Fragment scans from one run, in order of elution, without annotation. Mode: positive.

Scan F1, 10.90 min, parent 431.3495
* 431.3549	113
* 237.0833	1000
* 195.0361	754
* 134.9787	44
* 116.9687	272

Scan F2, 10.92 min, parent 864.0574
* 846.7942	301
* 604.5375	51
* 590.5557	793
* 589.5547	324
* 578.5236	154
* 577.5195	92
* 564.5414	1000
* 563.5399	553
* 561.7574	20

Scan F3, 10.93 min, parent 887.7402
* 871.7722	1000
* 827.6511	61
* 604.5662	39
* 604.5346	42
* 603.5306	108
* 602.5402	39
* 602.5148	242
* 601.5219	296
* 589.5449	31
* 582.5360	23
* 579.5440	53
* 579.5269	105
* 576.4882	23
* 566.5621	35
* 565.5599	45
* 482.1731	21
* 458.4030	23
* 430.3784	26
* 429.3724	26
* 165.0927	49

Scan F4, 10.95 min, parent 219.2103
* 219.2140	1000
* 203.1431	559
* 201.0418	176
* 159.0468	235
* 159.0322	78
* 159.0056	274
* 149.1339	208
* 135.1179	613
* 133.9815	54
* 121.1058	239
* 107.1007	96
* 107.0878	225
* 98.9768	602
* 91.0630	148
* 91.0526	133
* 79.0568	242
* 77.0403	109
* 69.0695	26
* 57.0744	117

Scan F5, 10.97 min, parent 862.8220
* 862.8168	1000
* 845.8139	163
* 845.7753	54
* 845.7603	22
* 721.4850	40
* 617.5788	37
* 603.5306	150
* 591.5970	50
* 591.5687	55
* 589.5533	960
* 577.5183	193
* 575.5001	119
* 565.5527	487
* 563.5403	850
* 561.5211	179
* 307.3099	20

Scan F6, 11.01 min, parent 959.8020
* 959.7975	1000
* 956.8713	15
* 956.8320	16
* 942.8683	44
* 899.7609	19
* 827.6678	19
* 688.6296	25
* 686.6176	39
* 685.6083	31
* 662.6182	43
* 661.6111	39
* 660.5981	699
* 659.5963	339
* 658.5958	27
* 657.5715	18
* 632.5685	90
* 631.5811	20
* 631.5577	31
* 604.5375	350
* 603.5340	200
* 576.5078	49
* 575.5035	40

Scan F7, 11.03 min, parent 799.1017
* 799.0999	155
* 781.0908	30
* 605.0754	317
* 587.0579	66
* 411.0460	1000
* 393.0373	33
* 217.0177	586

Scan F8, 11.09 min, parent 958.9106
* 955.8566	33
* 955.8083	25
* 941.8503	128
* 939.8353	45
* 687.6202	51
* 685.6133	80
* 661.6108	714
* 659.5958	1000
* 658.5757	40
* 657.5810	78
* 635.6031	21
* 633.5795	32
* 629.5431	25
* 605.5440	36
* 604.5474	36
* 603.5359	316
* 601.5176	641
* 577.5272	25
* 575.5012	77
* 573.4896	38
* 263.2349	38

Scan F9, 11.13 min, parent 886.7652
* 886.7635	1000
* 458.4009	29
* 456.3753	6
* 429.3738	113
* 205.1254	6
* 165.0909	142

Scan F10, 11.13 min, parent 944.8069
* 944.8167	1000
* 941.9464	14
* 941.9096	21
* 941.8425	14
* 926.7860	14
* 866.5768	14
* 673.6156	12
* 671.6414	12
* 671.6002	265
* 647.5996	12
* 645.5850	517
* 643.5675	35
* 617.5604	17
* 605.5443	118
* 578.5193	17
* 577.5184	450
* 575.5002	17
* 549.4755	11

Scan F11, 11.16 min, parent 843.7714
* 843.7753	1000
* 841.1193	10
* 841.0645	8
* 785.6019	6
* 577.4240	8
* 565.5550	6
* 563.4041	6
* 427.3574	8
* 415.3561	8

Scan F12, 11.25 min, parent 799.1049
* 799.1038	150
* 781.0779	25
* 605.0752	338
* 587.0576	71
* 411.0465	1000
* 393.0363	33
* 217.0177	558

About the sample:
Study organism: Homo sapiens/Rattus norvegicus
Study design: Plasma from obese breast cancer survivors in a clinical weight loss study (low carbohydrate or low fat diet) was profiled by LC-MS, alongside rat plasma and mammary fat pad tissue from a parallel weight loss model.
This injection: method: QTOF positive mode
Project: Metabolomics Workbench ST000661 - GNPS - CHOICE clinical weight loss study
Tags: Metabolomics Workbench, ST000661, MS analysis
